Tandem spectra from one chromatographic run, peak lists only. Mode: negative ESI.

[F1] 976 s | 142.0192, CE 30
85.886 [482]
60.016 [999]
59.013 [911]

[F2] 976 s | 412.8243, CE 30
412.825 [999]
395.821 [5]
370.868 [6]
82.953 [29]

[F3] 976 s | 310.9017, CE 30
292.891 [563]
274.881 [999]

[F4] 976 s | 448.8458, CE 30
412.825 [999]

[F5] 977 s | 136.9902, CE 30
94.980 [999]
82.918 [36]
76.969 [98]

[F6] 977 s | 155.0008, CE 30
59.013 [999]

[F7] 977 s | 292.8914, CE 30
292.891 [251]
274.881 [999]
232.924 [210]

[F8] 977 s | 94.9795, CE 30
94.980 [259]
76.969 [999]

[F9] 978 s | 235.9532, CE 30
217.909 [31]
61.987 [999]

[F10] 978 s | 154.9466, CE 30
154.947 [243]
59.013 [999]

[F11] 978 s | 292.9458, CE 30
274.881 [999]
232.924 [225]

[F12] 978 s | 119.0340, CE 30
102.345 [792]
95.336 [999]
88.684 [784]
84.242 [958]
74.429 [808]
61.257 [858]
58.683 [924]
58.654 [738]

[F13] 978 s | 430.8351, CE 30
412.825 [999]

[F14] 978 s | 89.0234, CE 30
89.023 [999]
87.008 [17]
71.013 [30]
57.054 [13]

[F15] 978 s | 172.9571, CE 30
172.957 [137]
154.947 [999]

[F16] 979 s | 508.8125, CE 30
508.813 [999]
490.802 [430]
412.824 [44]

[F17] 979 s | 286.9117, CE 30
232.924 [999]

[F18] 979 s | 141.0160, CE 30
121.100 [191]
111.087 [175]
80.932 [220]
59.013 [999]

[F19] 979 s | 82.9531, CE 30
82.953 [999]
66.958 [38]

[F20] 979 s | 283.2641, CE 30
283.264 [999]
201.025 [11]
59.013 [5]

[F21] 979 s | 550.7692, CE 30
550.769 [999]
532.805 [34]
532.758 [642]
508.813 [33]
274.881 [146]
263.830 [22]
238.160 [21]

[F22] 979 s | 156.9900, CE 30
61.017 [70]
59.013 [999]

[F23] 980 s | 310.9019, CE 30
292.891 [580]
274.881 [999]

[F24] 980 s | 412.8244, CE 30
412.825 [999]
370.868 [6]
82.953 [34]

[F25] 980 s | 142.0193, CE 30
85.884 [436]
60.016 [810]
59.013 [999]
52.049 [388]

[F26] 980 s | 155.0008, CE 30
59.013 [999]

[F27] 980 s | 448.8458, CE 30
412.825 [999]

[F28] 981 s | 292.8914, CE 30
292.891 [238]
274.881 [999]
232.924 [208]

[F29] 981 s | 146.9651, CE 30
139.568 [86]
107.288 [96]
78.996 [93]
67.714 [95]
61.987 [999]

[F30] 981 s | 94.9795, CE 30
94.980 [274]
76.969 [999]

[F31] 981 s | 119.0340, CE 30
97.916 [988]
85.562 [927]
72.881 [949]
62.556 [980]
57.524 [999]
55.491 [968]
51.270 [805]

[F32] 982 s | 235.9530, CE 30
217.909 [32]
61.987 [999]

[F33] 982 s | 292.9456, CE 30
274.881 [999]
232.924 [216]

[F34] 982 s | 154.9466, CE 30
154.946 [201]
59.013 [999]

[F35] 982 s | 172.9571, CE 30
172.957 [135]
154.946 [999]

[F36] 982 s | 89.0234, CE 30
89.023 [999]
87.008 [14]
85.891 [15]
83.973 [12]
71.013 [16]
59.013 [12]

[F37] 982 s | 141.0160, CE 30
109.182 [270]
93.130 [241]
86.536 [218]
66.184 [211]
63.879 [249]
59.013 [999]
53.336 [250]

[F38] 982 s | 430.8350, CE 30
412.825 [999]

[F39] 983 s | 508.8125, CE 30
508.813 [999]
490.802 [457]
412.824 [60]

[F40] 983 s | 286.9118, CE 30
232.924 [999]

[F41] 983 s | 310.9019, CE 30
292.891 [572]
274.881 [999]

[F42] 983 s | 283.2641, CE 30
283.264 [999]
201.025 [12]

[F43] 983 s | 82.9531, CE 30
82.953 [999]
66.958 [35]

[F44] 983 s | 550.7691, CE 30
550.769 [999]
532.758 [479]
508.814 [32]
274.881 [118]
226.883 [38]

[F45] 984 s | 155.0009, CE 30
59.013 [999]

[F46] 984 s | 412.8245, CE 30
412.825 [999]
370.869 [5]
82.953 [31]

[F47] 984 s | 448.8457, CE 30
412.825 [999]

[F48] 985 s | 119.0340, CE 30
115.979 [842]
96.174 [875]
89.652 [893]
73.425 [843]
72.102 [757]
67.720 [999]
64.447 [960]
59.067 [752]
54.588 [778]
51.605 [885]
51.382 [747]

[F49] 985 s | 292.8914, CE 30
292.891 [240]
274.881 [999]
232.924 [222]

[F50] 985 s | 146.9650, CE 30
143.913 [110]
121.451 [113]
107.285 [145]
90.558 [107]
73.243 [104]
70.244 [125]
65.709 [110]
64.947 [114]
64.781 [120]
61.987 [999]
59.765 [108]

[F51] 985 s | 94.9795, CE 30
94.980 [252]
76.969 [999]

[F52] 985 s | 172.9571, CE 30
172.957 [124]
154.946 [999]

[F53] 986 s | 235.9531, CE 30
217.909 [34]
61.987 [999]

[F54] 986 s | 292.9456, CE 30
274.881 [999]
232.924 [214]

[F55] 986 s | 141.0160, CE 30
114.076 [166]
108.134 [213]
59.013 [999]
58.074 [170]

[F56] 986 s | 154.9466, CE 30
154.947 [212]
59.013 [999]

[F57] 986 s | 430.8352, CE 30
412.825 [999]

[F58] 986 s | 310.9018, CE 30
292.891 [545]
274.881 [999]

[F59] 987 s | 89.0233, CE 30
89.023 [999]
83.112 [16]
71.013 [32]
60.992 [16]
59.013 [15]
52.975 [15]

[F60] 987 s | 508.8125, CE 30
508.812 [999]
490.802 [450]
412.824 [46]

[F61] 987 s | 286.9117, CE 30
232.924 [999]

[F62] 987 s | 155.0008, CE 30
59.013 [999]

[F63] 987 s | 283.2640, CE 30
283.264 [999]
226.889 [6]
201.025 [13]

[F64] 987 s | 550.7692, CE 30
550.769 [999]
532.759 [525]
508.814 [27]
274.881 [125]
154.983 [18]

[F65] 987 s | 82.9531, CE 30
82.953 [999]
66.958 [37]

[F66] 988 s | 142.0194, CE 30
108.085 [605]
99.875 [629]
94.050 [621]
76.055 [536]
60.016 [999]
59.013 [689]
54.065 [530]

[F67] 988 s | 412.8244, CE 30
412.825 [999]
395.820 [5]
370.869 [6]
254.906 [5]
82.953 [32]

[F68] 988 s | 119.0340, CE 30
101.222 [911]
95.693 [862]
77.735 [789]
77.511 [833]
73.425 [925]
70.418 [999]
70.305 [848]
68.584 [937]
63.977 [954]
61.924 [980]
58.900 [783]

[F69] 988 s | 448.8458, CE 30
412.825 [999]

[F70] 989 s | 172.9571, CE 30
172.957 [133]
154.947 [999]

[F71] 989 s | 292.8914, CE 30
292.891 [253]
274.881 [999]
232.924 [229]

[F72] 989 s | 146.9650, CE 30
95.691 [99]
76.709 [109]
70.722 [101]
70.619 [105]
69.353 [104]
68.066 [114]
61.987 [999]
61.535 [104]
58.569 [87]
55.820 [109]

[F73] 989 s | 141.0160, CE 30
120.478 [160]
112.463 [171]
107.281 [140]
102.685 [135]
101.376 [144]
92.447 [151]
82.642 [138]
81.176 [146]
73.680 [132]
71.477 [136]
67.136 [149]
63.983 [124]
59.013 [999]
57.240 [161]

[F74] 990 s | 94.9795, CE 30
94.980 [271]
76.969 [999]

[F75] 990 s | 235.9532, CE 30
61.987 [999]

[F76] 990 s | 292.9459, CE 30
274.881 [999]
232.924 [223]

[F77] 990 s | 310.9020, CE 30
292.891 [583]
274.881 [999]

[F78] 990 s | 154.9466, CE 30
154.947 [206]
59.013 [999]

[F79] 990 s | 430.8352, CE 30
412.825 [999]

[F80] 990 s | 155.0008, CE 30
59.013 [999]

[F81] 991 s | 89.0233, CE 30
89.023 [999]
85.885 [13]
71.013 [31]
60.992 [17]
59.013 [16]
57.949 [15]

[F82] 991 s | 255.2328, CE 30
255.233 [999]
236.937 [9]
194.939 [31]
176.928 [15]
172.957 [185]
154.947 [168]

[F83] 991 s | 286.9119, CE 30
232.924 [999]

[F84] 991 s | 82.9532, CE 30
82.953 [999]
66.958 [39]

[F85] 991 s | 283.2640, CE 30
283.264 [999]
201.025 [11]

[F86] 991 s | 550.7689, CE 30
550.770 [999]
532.759 [573]
530.121 [18]
508.814 [22]
377.687 [19]
274.881 [126]
121.117 [21]

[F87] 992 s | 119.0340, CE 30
114.016 [999]
59.013 [945]
55.037 [897]

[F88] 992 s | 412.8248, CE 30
412.825 [999]
370.869 [7]
82.953 [31]

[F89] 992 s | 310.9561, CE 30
292.891 [539]
274.881 [999]

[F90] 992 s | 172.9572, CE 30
172.957 [126]
154.947 [999]

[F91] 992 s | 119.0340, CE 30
110.768 [786]
110.487 [819]
101.859 [753]
97.949 [832]
92.664 [842]
79.151 [856]
77.516 [999]
54.935 [872]
50.134 [840]

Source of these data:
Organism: Mus musculus
Mass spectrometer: Thermo Q Exactive HF-X Orbitrap
Extract: acetonitrile/methanol/water 4/4/2
Treatment: fasting 18 h
Material: Liver
Method: HILIC negative mode
Genotype: hepatic Pptc7 knockout
Run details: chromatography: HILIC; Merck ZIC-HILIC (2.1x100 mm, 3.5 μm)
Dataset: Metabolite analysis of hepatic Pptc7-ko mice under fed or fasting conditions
